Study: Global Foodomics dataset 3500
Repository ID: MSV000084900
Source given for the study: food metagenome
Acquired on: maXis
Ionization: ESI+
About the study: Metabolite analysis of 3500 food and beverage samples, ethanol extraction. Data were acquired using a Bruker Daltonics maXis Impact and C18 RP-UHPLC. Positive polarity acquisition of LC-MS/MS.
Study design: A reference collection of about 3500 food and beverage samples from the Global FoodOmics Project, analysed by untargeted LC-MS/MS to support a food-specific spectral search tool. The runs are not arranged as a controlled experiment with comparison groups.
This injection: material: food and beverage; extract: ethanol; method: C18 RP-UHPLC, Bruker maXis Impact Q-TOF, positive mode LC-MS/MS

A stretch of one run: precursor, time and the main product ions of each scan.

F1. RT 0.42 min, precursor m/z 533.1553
191.041  367; 200.045  370; 263.057  178; 272.065  486; 279.039  210; 281.068  230; 321.050  125; 353.094  447; 362.097  1000; 381.069  94

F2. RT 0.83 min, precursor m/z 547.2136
118.066  43; 144.081  40; 146.062  120; 188.071  1000; 189.074  157; 205.096  201; 365.107  750; 366.110  184

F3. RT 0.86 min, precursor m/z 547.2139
132.082  42; 146.061  127; 159.091  63; 188.071  1000; 189.075  134; 205.096  197; 206.104  39; 365.107  611; 366.109  91; 367.106  39

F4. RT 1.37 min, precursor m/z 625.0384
477.989  45; 540.006  117; 558.017  41; 622.029  1000; 623.032  183

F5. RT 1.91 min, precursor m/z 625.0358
477.988  47; 540.006  121; 558.016  43; 622.029  1000; 623.032  185

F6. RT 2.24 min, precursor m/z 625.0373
477.990  46; 540.007  112; 558.017  44; 622.029  1000; 623.032  180

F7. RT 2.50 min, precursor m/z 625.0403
477.989  40; 540.006  115; 558.017  41; 622.029  1000; 623.032  176

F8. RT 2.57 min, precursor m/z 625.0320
477.990  43; 540.006  119; 558.017  40; 622.029  1000; 623.031  172

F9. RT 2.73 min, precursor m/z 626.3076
393.972  33; 476.998  34; 477.988  33; 478.988  34; 540.006  33; 541.011  121; 559.024  48; 622.029  65; 623.032  1000; 624.034  282

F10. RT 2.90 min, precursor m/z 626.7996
175.121  103; 369.138  85; 385.256  250; 541.014  101; 542.014  122; 560.020  96; 622.024  118; 623.033  655; 624.034  1000; 625.034  106

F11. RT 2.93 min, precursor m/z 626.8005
331.953  38; 475.990  46; 477.988  39; 478.985  41; 479.988  37; 542.008  75; 559.012  89; 623.032  440; 624.032  1000; 625.036  141

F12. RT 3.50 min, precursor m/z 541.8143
70.067  88; 129.104  175; 147.078  430; 216.099  235; 216.135  184; 244.129  1000; 245.134  91; 303.133  83; 512.285  117; 530.294  143

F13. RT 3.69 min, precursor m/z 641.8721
130.051  53; 147.077  249; 173.129  134; 201.125  81; 216.099  47; 216.135  65; 227.102  77; 244.129  1000; 245.132  152; 503.241  39

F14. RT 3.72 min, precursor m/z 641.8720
130.051  99; 147.076  236; 173.129  107; 201.124  107; 216.132  60; 227.109  64; 244.129  1000; 245.134  138; 288.154  63; 631.336  60

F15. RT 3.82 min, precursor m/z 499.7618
86.098  337; 115.086  266; 143.119  571; 148.061  214; 198.123  287; 226.120  799; 258.108  182; 355.161  1000; 356.168  174; 454.231  441

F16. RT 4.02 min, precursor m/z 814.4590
148.061  160; 216.125  176; 244.130  1000; 247.130  286; 284.125  881; 369.214  235; 397.207  361; 496.276  164; 504.248  211; 643.331  481

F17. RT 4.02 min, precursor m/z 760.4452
147.078  235; 185.165  276; 213.160  220; 226.120  140; 227.104  101; 244.130  1000; 245.133  135; 354.215  146; 504.247  143; 524.320  142

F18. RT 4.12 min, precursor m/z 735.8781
86.098  155; 157.133  432; 185.091  143; 185.130  188; 311.183  136; 405.708  427; 406.211  276; 527.294  1000; 528.293  377; 642.323  131

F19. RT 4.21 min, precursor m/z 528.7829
127.087  137; 132.102  184; 141.104  206; 155.083  391; 169.096  166; 186.123  462; 219.133  178; 284.124  1000; 369.214  173; 397.209  381

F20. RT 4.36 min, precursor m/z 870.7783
120.080  70; 244.130  346; 296.161  65; 341.183  1000; 342.184  176; 395.230  85; 526.266  63; 645.349  69; 693.841  65; 799.912  58

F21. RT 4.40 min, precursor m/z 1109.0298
183.149  281; 211.144  246; 212.104  404; 415.234  1000; 416.238  281; 950.961  377; 951.461  394; 951.960  161; 952.460  147; 1109.032  466

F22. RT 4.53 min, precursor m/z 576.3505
86.098  348; 155.082  293; 183.149  399; 231.171  376; 342.203  432; 390.730  517; 391.231  293; 404.726  1000; 405.227  536; 447.271  242

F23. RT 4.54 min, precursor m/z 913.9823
219.133  464; 284.123  742; 397.205  507; 496.274  293; 625.317  375; 633.818  287; 690.365  212; 843.446  1000; 844.455  387; 884.438  230

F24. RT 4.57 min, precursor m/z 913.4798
157.135  333; 183.149  322; 185.128  417; 186.135  101; 203.139  122; 211.144  293; 298.210  131; 300.192  1000; 301.195  142; 413.235  142

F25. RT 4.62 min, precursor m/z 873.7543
159.094  219; 183.149  636; 188.070  889; 205.098  410; 211.145  501; 212.103  258; 415.233  1000; 416.236  309; 605.260  363; 718.340  580

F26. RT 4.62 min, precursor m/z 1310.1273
183.149  98; 211.145  115; 415.234  559; 416.233  181; 546.278  108; 605.259  286; 690.343  120; 718.339  481; 719.348  180; 1310.127  1000

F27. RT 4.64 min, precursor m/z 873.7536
183.149  685; 188.071  1000; 205.098  478; 211.146  584; 212.105  412; 318.181  275; 415.235  950; 534.221  322; 605.253  273; 718.342  593

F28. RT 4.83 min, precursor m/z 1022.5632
370.140  423; 400.151  473; 441.309  495; 499.183  684; 529.193  973; 980.041  378; 995.045  1000; 995.547  973; 996.048  798; 1022.561  389

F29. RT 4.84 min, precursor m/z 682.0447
86.098  673; 183.149  364; 231.170  1000; 280.117  491; 307.131  371; 370.138  509; 372.155  371; 400.152  593; 499.184  699; 529.195  707

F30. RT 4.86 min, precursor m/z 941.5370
136.076  691; 169.134  222; 181.098  410; 197.129  218; 292.130  1000; 421.173  796; 441.308  319; 730.378  235; 730.954  232; 941.537  994

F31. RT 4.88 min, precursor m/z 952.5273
136.077  100; 197.128  91; 245.127  81; 296.200  71; 337.221  60; 365.216  63; 453.248  69; 455.266  51; 583.321  75; 952.527  1000

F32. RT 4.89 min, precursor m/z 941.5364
136.076  729; 169.134  304; 181.097  413; 197.129  278; 211.145  203; 231.171  212; 292.131  1000; 421.172  671; 441.306  284; 941.537  698

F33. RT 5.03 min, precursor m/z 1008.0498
120.081  599; 136.076  1000; 169.134  604; 197.129  715; 231.170  817; 258.108  583; 421.172  616; 441.309  625; 730.954  660; 738.449  641

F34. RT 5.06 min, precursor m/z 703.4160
86.098  427; 136.076  1000; 181.096  362; 199.182  695; 227.177  759; 231.170  494; 258.108  275; 292.129  528; 421.172  408; 647.342  365

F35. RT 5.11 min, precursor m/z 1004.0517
120.082  543; 136.076  1000; 169.134  696; 197.128  528; 231.170  818; 258.109  577; 292.129  538; 441.307  698; 730.954  644; 731.456  606

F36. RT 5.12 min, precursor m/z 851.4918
169.134  684; 183.150  299; 211.146  348; 231.171  583; 338.134  745; 409.209  607; 437.204  1000; 438.208  248; 441.309  381; 550.288  336

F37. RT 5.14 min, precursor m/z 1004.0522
120.082  1000; 136.076  643; 169.135  627; 197.129  431; 231.172  587; 292.131  490; 441.307  506; 730.952  521; 996.023  466; 996.521  448

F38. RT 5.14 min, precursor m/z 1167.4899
120.082  1000; 136.076  596; 169.134  584; 231.171  615; 441.307  624; 526.272  585; 730.952  883; 731.457  630; 1151.695  997; 1152.699  584

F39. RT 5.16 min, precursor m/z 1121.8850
136.076  767; 169.135  962; 185.166  674; 197.129  990; 213.161  856; 231.171  700; 310.213  1000; 441.307  769; 730.952  974; 731.456  789

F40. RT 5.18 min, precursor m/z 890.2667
120.082  1000; 136.076  576; 169.134  366; 197.128  310; 199.182  319; 226.118  333; 231.170  341; 798.907  534; 799.410  545; 799.913  304

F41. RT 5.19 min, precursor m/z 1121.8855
120.082  964; 136.076  897; 169.134  979; 197.128  984; 213.161  709; 231.171  864; 310.212  832; 441.309  1000; 730.954  800; 731.456  697

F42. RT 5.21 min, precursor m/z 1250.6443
203.101  289; 231.097  395; 323.174  198; 428.178  185; 428.211  379; 446.193  192; 526.268  187; 533.220  204; 640.365  1000; 641.368  313

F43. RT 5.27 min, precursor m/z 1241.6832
441.307  1000; 649.322  619; 730.953  753; 731.457  607; 734.376  589; 864.450  735; 921.493  574; 1131.075  659; 1131.575  708; 1151.696  881

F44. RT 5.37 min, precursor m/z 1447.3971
217.133  461; 231.172  445; 233.093  416; 245.129  385; 441.308  776; 730.954  1000; 731.454  765; 1094.670  474; 1151.695  858; 1152.695  598

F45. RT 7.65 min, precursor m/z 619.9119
133.086  91; 331.953  106; 393.971  172; 413.975  139; 415.973  124; 455.987  205; 475.994  187; 477.988  348; 540.005  1000; 558.015  367

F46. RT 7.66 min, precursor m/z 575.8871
89.062  579; 102.070  160; 124.081  150; 133.086  1000; 144.075  160; 166.091  144; 177.113  603; 221.136  138; 289.162  197; 333.190  164

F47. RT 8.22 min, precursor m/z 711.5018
365.104  114; 367.247  1000; 368.250  247; 371.254  66

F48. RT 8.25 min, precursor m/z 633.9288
89.063  491; 133.086  1000; 144.078  440; 146.094  204; 166.089  462; 177.114  339; 221.134  248; 365.112  192; 421.245  226

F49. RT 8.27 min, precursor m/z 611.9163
89.063  418; 133.086  1000; 177.113  471; 367.248  291

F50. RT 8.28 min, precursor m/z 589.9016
89.061  348; 124.084  294; 133.087  811; 144.079  321; 177.114  640; 184.075  451; 419.228  208; 587.550  1000

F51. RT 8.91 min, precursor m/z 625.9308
184.073  316; 393.975  33; 477.992  37; 540.007  64; 541.013  74; 622.030  270; 623.033  1000; 624.034  183

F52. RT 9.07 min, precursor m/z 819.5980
184.074  207; 185.074  38; 365.104  54; 421.219  35; 421.293  1000; 422.295  365

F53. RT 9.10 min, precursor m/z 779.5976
184.073  55; 381.297  153; 382.300  52; 421.291  1000; 422.298  286; 423.300  43

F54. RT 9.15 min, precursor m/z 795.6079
184.074  313; 409.293  1000; 410.296  254; 736.567  55

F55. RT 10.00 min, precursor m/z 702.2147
184.074  1000; 223.064  508; 225.043  325; 285.010  344; 299.061  730; 300.062  225; 355.070  897; 356.070  463; 359.030  641; 371.104  240

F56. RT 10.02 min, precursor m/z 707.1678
184.073  1000; 223.062  94; 225.045  73; 287.010  80; 301.060  74; 355.074  154; 357.067  114; 361.029  114; 365.104  119; 707.168  884

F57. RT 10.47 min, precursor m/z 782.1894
184.075  199; 286.013  62; 299.062  85; 300.064  64; 301.062  77; 355.068  86; 357.070  85; 358.069  65; 373.100  71; 782.187  1000

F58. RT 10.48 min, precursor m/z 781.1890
184.073  157; 223.061  103; 299.062  130; 355.068  130; 356.071  153; 357.069  119; 359.027  113; 360.029  130; 361.025  93; 781.187  1000

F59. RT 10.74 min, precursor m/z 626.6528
365.108  58; 416.963  53; 478.991  58; 540.005  70; 541.011  140; 559.023  97; 622.035  61; 623.032  1000; 624.034  617; 625.027  68

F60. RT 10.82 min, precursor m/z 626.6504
190.900  65; 365.105  82; 477.999  48; 478.990  47; 540.009  40; 541.007  148; 622.032  57; 623.032  1000; 624.033  606; 625.037  91
